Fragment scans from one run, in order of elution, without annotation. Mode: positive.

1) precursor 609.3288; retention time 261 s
80.054 = 8; 81.017 = 7; 89.044 = 7; 89.061 = 20; 124.080 = 7; 133.086 = 13; 177.116 = 10; 221.087 = 11; 251.759 = 11; 267.144 = 7; 272.150 = 8; 278.893 = 8; 287.141 = 9; 317.151 = 22; 331.167 = 47; 332.172 = 15; 333.171 = 18; 343.167 = 9; 361.185 = 10; 376.079 = 7; 475.145 = 9; 484.243 = 100; 485.252 = 31; 587.279 = 7; 606.370 = 11; 607.315 = 21; 607.370 = 8; 609.321 = 75

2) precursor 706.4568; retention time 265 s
133.089 = 8; 143.107 = 100; 170.100 = 8; 183.140 = 8; 201.086 = 8; 216.122 = 9; 234.873 = 8; 240.111 = 8; 246.211 = 8; 273.150 = 8; 283.183 = 9; 305.261 = 8; 307.182 = 11; 332.226 = 9; 334.171 = 9; 397.040 = 8; 425.226 = 13; 462.282 = 8; 522.989 = 8; 550.089 = 8; 612.693 = 9; 620.435 = 8; 623.884 = 8; 645.251 = 9; 657.037 = 8; 690.451 = 12; 703.763 = 8; 706.463 = 53

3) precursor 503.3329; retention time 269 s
128.113 = 8; 131.084 = 9; 149.025 = 9; 151.109 = 16; 175.151 = 10; 188.068 = 8; 190.013 = 9; 195.134 = 9; 217.154 = 12; 219.142 = 9; 234.159 = 14; 265.176 = 8; 271.213 = 17; 298.130 = 12; 319.190 = 8; 321.078 = 8; 379.039 = 8; 429.259 = 8; 449.294 = 12; 459.145 = 9; 462.115 = 8; 483.303 = 11; 484.303 = 8; 499.137 = 8; 500.381 = 9; 501.257 = 18; 501.324 = 58; 503.331 = 100

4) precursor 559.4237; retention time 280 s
103.042 = 17; 112.070 = 12; 115.966 = 14; 117.091 = 31; 118.096 = 21; 146.092 = 12; 169.118 = 20; 174.114 = 11; 175.132 = 42; 176.140 = 12; 177.114 = 19; 187.114 = 15; 218.927 = 13; 233.171 = 17; 239.060 = 14; 251.016 = 15; 309.194 = 12; 319.217 = 19; 335.166 = 11; 380.242 = 13; 407.296 = 11; 412.222 = 14; 420.141 = 15; 483.016 = 11; 520.159 = 16; 541.397 = 100; 542.387 = 60; 550.732 = 12

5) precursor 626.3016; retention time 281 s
186.962 = 5; 245.936 = 4; 269.942 = 7; 271.139 = 5; 285.164 = 4; 287.941 = 4; 288.956 = 4; 336.939 = 4; 344.178 = 11; 345.186 = 8; 365.084 = 4; 373.956 = 4; 393.969 = 4; 394.971 = 4; 456.989 = 4; 470.266 = 12; 476.999 = 5; 477.990 = 4; 530.164 = 4; 532.173 = 8; 533.177 = 4; 541.012 = 9; 559.016 = 7; 593.330 = 14; 595.352 = 11; 596.362 = 5; 623.031 = 100; 624.032 = 25

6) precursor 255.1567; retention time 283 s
95.088 = 6; 121.027 = 7; 151.149 = 6; 154.084 = 10; 180.094 = 7; 221.140 = 6; 230.947 = 4; 240.127 = 9; 250.928 = 6; 255.154 = 100

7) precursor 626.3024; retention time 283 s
166.085 = 5; 180.103 = 7; 212.132 = 5; 269.932 = 8; 285.160 = 11; 343.167 = 12; 344.176 = 10; 345.180 = 45; 346.187 = 7; 365.095 = 6; 407.095 = 7; 409.087 = 8; 411.097 = 5; 425.101 = 10; 427.102 = 7; 470.263 = 22; 471.270 = 11; 530.164 = 6; 532.178 = 14; 533.187 = 8; 534.173 = 9; 535.172 = 12; 537.181 = 6; 593.333 = 16; 595.352 = 44; 596.351 = 16; 623.032 = 100; 624.042 = 33

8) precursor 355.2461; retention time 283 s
96.033 = 6; 135.115 = 6; 143.105 = 7; 144.981 = 4; 151.096 = 8; 187.056 = 4; 230.144 = 10; 232.929 = 10; 234.096 = 4; 235.084 = 4; 267.099 = 4; 278.211 = 5; 286.313 = 3; 293.138 = 4; 324.997 = 6; 339.224 = 3; 344.162 = 7; 355.247 = 100

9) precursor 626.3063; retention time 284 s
211.122 = 9; 245.937 = 8; 285.166 = 7; 291.082 = 5; 343.169 = 22; 344.170 = 20; 345.186 = 33; 346.184 = 7; 363.090 = 6; 367.101 = 7; 407.100 = 13; 409.085 = 7; 423.094 = 5; 425.109 = 8; 470.267 = 35; 471.258 = 8; 476.988 = 6; 532.179 = 17; 533.177 = 7; 541.006 = 7; 593.332 = 13; 594.337 = 7; 595.348 = 45; 596.352 = 24; 622.020 = 7; 622.959 = 6; 623.032 = 100; 624.037 = 40

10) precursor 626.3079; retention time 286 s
166.088 = 5; 167.091 = 6; 271.141 = 6; 286.165 = 6; 344.170 = 8; 345.181 = 62; 346.183 = 16; 349.073 = 5; 365.092 = 6; 367.095 = 6; 394.972 = 7; 407.095 = 9; 409.089 = 7; 425.111 = 7; 426.121 = 6; 427.118 = 6; 470.265 = 58; 471.267 = 19; 532.176 = 31; 533.179 = 11; 534.177 = 10; 541.011 = 5; 595.351 = 100; 596.352 = 29; 597.360 = 5; 622.028 = 8; 623.031 = 78; 624.041 = 21

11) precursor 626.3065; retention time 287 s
89.059 = 6; 166.086 = 10; 246.923 = 5; 285.162 = 6; 291.086 = 5; 344.169 = 6; 345.181 = 37; 346.183 = 10; 363.105 = 8; 407.098 = 13; 408.098 = 4; 409.088 = 5; 425.106 = 12; 427.104 = 5; 470.265 = 39; 471.271 = 7; 532.177 = 20; 533.173 = 9; 534.171 = 8; 536.186 = 4; 541.014 = 7; 595.348 = 100; 596.303 = 6; 596.352 = 33; 597.353 = 12; 622.032 = 4; 623.029 = 68; 624.030 = 23

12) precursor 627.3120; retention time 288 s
166.090 = 12; 177.087 = 10; 180.103 = 11; 225.145 = 10; 285.168 = 10; 291.080 = 9; 293.091 = 10; 295.078 = 16; 309.203 = 9; 345.181 = 96; 346.193 = 13; 365.084 = 11; 366.092 = 10; 367.083 = 11; 407.083 = 22; 409.100 = 22; 425.104 = 30; 470.265 = 68; 471.268 = 19; 532.184 = 30; 533.187 = 13; 534.172 = 12; 535.168 = 10; 536.167 = 13; 595.348 = 100; 596.352 = 44; 597.359 = 13; 624.040 = 38

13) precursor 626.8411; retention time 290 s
241.172 = 16; 291.082 = 24; 344.176 = 11; 345.179 = 77; 367.077 = 11; 407.102 = 9; 409.088 = 11; 413.974 = 11; 425.104 = 20; 427.098 = 14; 429.095 = 14; 470.268 = 86; 471.270 = 24; 476.001 = 9; 532.178 = 34; 533.176 = 13; 534.190 = 22; 536.175 = 13; 537.175 = 10; 541.014 = 10; 591.325 = 12; 595.347 = 100; 596.347 = 57; 600.025 = 9; 623.037 = 38; 624.031 = 54; 625.031 = 18; 625.231 = 9

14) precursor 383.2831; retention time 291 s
171.138 = 100; 172.142 = 12; 365.253 = 14; 366.254 = 4

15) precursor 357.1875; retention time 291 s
81.072 = 5; 118.077 = 3; 131.088 = 6; 159.067 = 4; 170.071 = 3; 176.116 = 3; 177.166 = 3; 181.157 = 3; 189.075 = 3; 189.109 = 4; 222.972 = 3; 229.167 = 2; 231.107 = 2; 239.183 = 3; 250.846 = 3; 279.153 = 4; 282.838 = 4; 297.982 = 3; 311.172 = 4; 319.125 = 3; 334.007 = 5; 355.244 = 13; 357.189 = 100

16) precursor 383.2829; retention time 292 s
133.087 = 3; 171.138 = 100; 172.142 = 15; 365.253 = 13; 366.250 = 3

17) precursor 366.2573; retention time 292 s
97.098 = 3; 171.137 = 100; 172.144 = 12; 173.142 = 3; 258.097 = 2; 305.065 = 2; 308.220 = 2; 323.164 = 2

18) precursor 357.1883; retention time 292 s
83.012 = 5; 116.965 = 5; 153.027 = 5; 156.092 = 8; 163.001 = 4; 163.141 = 7; 165.165 = 5; 168.104 = 7; 175.110 = 6; 191.093 = 4; 230.038 = 5; 257.127 = 3; 270.902 = 4; 281.102 = 6; 299.182 = 8; 337.237 = 4; 338.259 = 4; 348.069 = 6; 355.203 = 3; 355.242 = 17; 357.189 = 100

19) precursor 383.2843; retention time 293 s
133.084 = 4; 171.137 = 100; 172.141 = 15; 365.253 = 11; 366.254 = 6

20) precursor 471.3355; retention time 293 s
133.085 = 3; 171.138 = 100; 172.142 = 11; 453.304 = 18; 454.312 = 5; 471.331 = 4

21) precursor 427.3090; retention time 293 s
89.059 = 3; 171.138 = 100; 172.142 = 12; 177.111 = 2; 409.281 = 20; 410.283 = 3

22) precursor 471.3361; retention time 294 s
89.059 = 2; 133.085 = 3; 171.138 = 100; 172.141 = 12; 453.305 = 18; 454.311 = 6; 471.335 = 4

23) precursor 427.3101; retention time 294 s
133.086 = 3; 171.138 = 100; 172.140 = 14; 409.282 = 18; 410.282 = 5

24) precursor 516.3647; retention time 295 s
89.060 = 5; 133.086 = 4; 171.138 = 100; 172.141 = 11; 177.111 = 2; 497.331 = 19; 498.337 = 5; 514.358 = 25

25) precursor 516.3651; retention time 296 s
89.060 = 5; 133.086 = 5; 171.138 = 100; 172.141 = 11; 177.111 = 2; 497.333 = 21; 498.335 = 5; 514.358 = 25

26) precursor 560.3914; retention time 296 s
89.060 = 5; 133.087 = 5; 171.138 = 100; 172.141 = 11; 177.112 = 2; 541.359 = 19; 542.361 = 5; 558.384 = 36; 560.391 = 3

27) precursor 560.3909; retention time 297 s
89.060 = 5; 133.085 = 6; 171.138 = 100; 172.141 = 11; 177.112 = 3; 541.358 = 22; 542.361 = 6; 558.385 = 50; 560.392 = 3

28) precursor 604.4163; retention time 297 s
89.060 = 7; 133.085 = 8; 171.138 = 100; 172.141 = 11; 173.142 = 2; 177.111 = 2; 585.386 = 14; 586.384 = 4; 602.411 = 47; 604.416 = 3

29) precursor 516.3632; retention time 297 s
89.059 = 4; 133.086 = 4; 171.138 = 100; 172.141 = 10; 497.331 = 14; 498.336 = 3; 514.359 = 21

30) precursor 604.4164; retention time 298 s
89.059 = 5; 133.086 = 6; 171.138 = 100; 172.141 = 11; 177.112 = 2; 585.385 = 14; 586.392 = 4; 602.411 = 45; 604.418 = 4

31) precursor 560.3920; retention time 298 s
89.060 = 4; 133.085 = 6; 171.138 = 100; 172.141 = 11; 541.360 = 15; 542.360 = 4; 558.384 = 36; 560.390 = 2

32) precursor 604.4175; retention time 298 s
89.060 = 5; 133.086 = 6; 171.138 = 100; 172.141 = 12; 177.111 = 3; 585.383 = 13; 586.388 = 4; 602.410 = 48; 604.417 = 3

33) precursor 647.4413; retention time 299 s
89.060 = 6; 133.086 = 9; 171.138 = 100; 172.141 = 11; 177.112 = 4; 629.410 = 13; 630.413 = 4; 647.441 = 24

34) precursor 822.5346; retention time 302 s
87.046 = 2; 89.061 = 8; 133.085 = 9; 171.138 = 100; 172.141 = 14; 177.109 = 6; 303.223 = 3; 805.509 = 5; 822.542 = 59

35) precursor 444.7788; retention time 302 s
89.060 = 7; 115.869 = 4; 119.035 = 3; 123.089 = 3; 133.087 = 14; 136.955 = 4; 142.053 = 3; 144.074 = 3; 146.106 = 3; 171.137 = 100; 172.141 = 19; 188.099 = 3; 188.152 = 3; 218.121 = 3; 254.134 = 3; 273.175 = 3; 284.243 = 3; 285.193 = 4; 296.145 = 3; 343.039 = 3; 353.161 = 3; 359.298 = 3; 376.182 = 3; 387.302 = 3; 397.262 = 4; 399.236 = 6; 427.357 = 3; 436.289 = 5

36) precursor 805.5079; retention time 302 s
89.058 = 7; 117.086 = 6; 127.077 = 7; 133.085 = 15; 134.032 = 6; 134.091 = 6; 167.084 = 8; 170.055 = 8; 171.137 = 100; 172.139 = 8; 178.111 = 5; 241.148 = 6; 303.212 = 6; 312.211 = 6; 365.149 = 6; 391.227 = 6; 397.245 = 7; 415.324 = 5; 460.331 = 8; 475.269 = 6; 530.338 = 6; 563.304 = 7; 586.310 = 7; 591.275 = 5; 717.467 = 6; 750.563 = 6; 757.296 = 8; 805.509 = 21

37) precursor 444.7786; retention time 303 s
89.058 = 4; 113.025 = 3; 127.111 = 11; 133.062 = 5; 133.083 = 14; 171.137 = 100; 172.143 = 10; 177.107 = 6; 183.086 = 3; 188.104 = 10; 215.130 = 7; 251.158 = 3; 262.121 = 4; 265.143 = 4; 277.109 = 3; 286.193 = 3; 293.189 = 4; 353.170 = 3; 354.150 = 4; 373.213 = 5; 373.706 = 3; 381.181 = 4; 392.273 = 4; 399.252 = 4; 420.139 = 4; 427.333 = 3; 432.758 = 3; 436.269 = 3

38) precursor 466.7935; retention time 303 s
89.060 = 13; 127.114 = 4; 133.087 = 6; 143.082 = 4; 144.080 = 4; 163.059 = 3; 166.087 = 4; 171.137 = 100; 172.139 = 9; 177.109 = 11; 188.106 = 4; 198.113 = 5; 209.159 = 4; 273.171 = 4; 277.008 = 8; 298.177 = 5; 373.142 = 9; 391.150 = 7; 395.238 = 4; 401.038 = 4; 407.199 = 5; 409.153 = 8; 414.150 = 6; 415.152 = 4; 433.302 = 6; 446.338 = 4; 464.236 = 6; 465.285 = 6

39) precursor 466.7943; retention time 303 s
89.058 = 18; 109.100 = 6; 127.094 = 5; 133.080 = 8; 149.014 = 4; 171.137 = 100; 172.139 = 13; 175.097 = 6; 177.116 = 6; 188.106 = 4; 199.128 = 8; 204.942 = 4; 205.163 = 5; 243.106 = 4; 243.153 = 7; 251.156 = 5; 293.158 = 6; 356.122 = 5; 391.147 = 9; 392.156 = 5; 393.137 = 5; 397.247 = 5; 410.164 = 4; 414.154 = 10; 433.237 = 6; 448.155 = 4; 465.178 = 5; 465.211 = 4

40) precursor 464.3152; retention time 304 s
87.042 = 8; 133.099 = 16; 139.075 = 8; 171.137 = 100; 177.113 = 16; 178.116 = 8; 221.129 = 9; 223.178 = 17; 265.185 = 16; 270.174 = 7; 276.997 = 10; 314.033 = 9; 319.274 = 7; 346.165 = 8; 355.123 = 10; 366.312 = 9; 376.156 = 7; 385.221 = 7; 391.145 = 30; 396.161 = 9; 409.128 = 8; 409.157 = 16; 414.193 = 9; 427.275 = 8; 434.173 = 11; 441.219 = 8; 441.271 = 12; 462.266 = 8

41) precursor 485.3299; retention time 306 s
81.071 = 11; 89.056 = 10; 97.069 = 15; 149.095 = 14; 153.087 = 15; 171.139 = 35; 173.141 = 10; 179.148 = 16; 185.133 = 9; 187.145 = 11; 192.185 = 11; 199.148 = 14; 251.183 = 10; 269.081 = 9; 273.168 = 11; 279.159 = 10; 311.199 = 9; 358.751 = 11; 380.114 = 9; 381.151 = 9; 421.308 = 11; 434.910 = 10; 444.236 = 9; 459.159 = 9; 461.200 = 14; 483.243 = 16; 483.303 = 11; 485.324 = 100

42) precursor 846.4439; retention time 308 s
119.085 = 57; 120.091 = 4; 129.055 = 2; 135.080 = 27; 147.066 = 4; 281.139 = 20; 282.141 = 2; 295.116 = 4; 415.148 = 2; 415.211 = 100; 416.216 = 24; 417.218 = 3; 432.239 = 27; 433.247 = 9; 437.194 = 62; 438.196 = 2

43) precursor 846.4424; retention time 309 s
119.085 = 52; 120.088 = 5; 135.080 = 22; 147.064 = 3; 281.138 = 13; 282.142 = 3; 415.211 = 100; 416.215 = 26; 417.214 = 2; 432.238 = 35; 433.243 = 8; 437.193 = 39; 438.196 = 4

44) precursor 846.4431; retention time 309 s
119.085 = 53; 120.088 = 6; 129.055 = 3; 135.080 = 22; 147.064 = 2; 281.138 = 11; 282.142 = 2; 415.211 = 100; 416.215 = 25; 417.217 = 3; 432.238 = 35; 433.244 = 10; 434.241 = 2; 437.194 = 40; 438.198 = 2

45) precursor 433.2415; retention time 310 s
107.086 = 4; 111.046 = 2; 119.085 = 100; 120.088 = 12; 129.053 = 4; 133.065 = 2; 135.080 = 46; 136.084 = 3; 147.066 = 4; 281.138 = 16; 282.141 = 2; 367.153 = 3; 415.210 = 41; 416.215 = 13; 417.217 = 3

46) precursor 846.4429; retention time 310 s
119.085 = 48; 120.088 = 4; 129.054 = 4; 135.080 = 21; 281.139 = 12; 415.211 = 100; 416.215 = 27; 417.219 = 4; 432.237 = 32; 433.242 = 11; 437.193 = 35; 438.197 = 3

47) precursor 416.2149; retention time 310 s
107.087 = 2; 119.085 = 100; 120.089 = 10; 133.065 = 3; 135.080 = 18; 416.216 = 2

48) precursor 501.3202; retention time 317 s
99.082 = 5; 117.091 = 5; 135.115 = 6; 150.137 = 5; 159.116 = 9; 199.147 = 8; 215.177 = 6; 247.137 = 9; 258.198 = 6; 284.175 = 6; 293.231 = 8; 307.195 = 6; 309.129 = 6; 318.185 = 12; 336.857 = 6; 345.286 = 6; 377.250 = 9; 436.107 = 6; 437.256 = 6; 439.325 = 7; 441.160 = 6; 455.299 = 10; 465.323 = 7; 483.923 = 6; 498.230 = 9; 498.962 = 6; 499.292 = 6; 501.324 = 100

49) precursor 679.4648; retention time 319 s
117.072 = 3; 132.060 = 4; 144.073 = 4; 156.104 = 5; 177.107 = 4; 181.118 = 5; 247.207 = 4; 272.236 = 4; 276.199 = 5; 278.011 = 4; 330.207 = 7; 332.180 = 4; 335.156 = 11; 335.191 = 5; 336.174 = 5; 373.020 = 4; 409.221 = 4; 418.297 = 4; 478.239 = 4; 511.859 = 4; 608.534 = 4; 611.827 = 5; 641.760 = 4; 642.340 = 4; 650.340 = 4; 677.350 = 4; 677.401 = 8; 679.462 = 100

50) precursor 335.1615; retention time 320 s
101.097 = 13; 107.083 = 8; 109.065 = 7; 122.104 = 6; 135.076 = 9; 183.141 = 5; 192.976 = 6; 201.129 = 6; 208.176 = 10; 233.159 = 7; 241.179 = 6; 279.225 = 9; 295.184 = 10; 310.860 = 8; 316.237 = 8; 335.161 = 100

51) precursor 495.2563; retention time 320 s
87.046 = 25; 107.085 = 22; 121.102 = 29; 131.933 = 23; 133.103 = 20; 147.114 = 26; 149.093 = 26; 152.149 = 27; 165.091 = 38; 175.149 = 50; 235.169 = 26; 288.192 = 23; 291.025 = 25; 315.190 = 24; 352.134 = 28; 377.073 = 24; 378.187 = 24; 415.237 = 33; 419.174 = 27; 435.244 = 34; 437.205 = 24; 437.252 = 21; 441.358 = 24; 447.199 = 27; 461.194 = 25; 492.283 = 23; 493.260 = 44; 495.263 = 100

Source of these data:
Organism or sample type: Homo sapiens
MS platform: maXis impact HD
Extract: 90% ethanol-water
Method: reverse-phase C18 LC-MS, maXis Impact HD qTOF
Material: stool (fecal swab)
Project: American Gut Phase 1 - Metabolomics
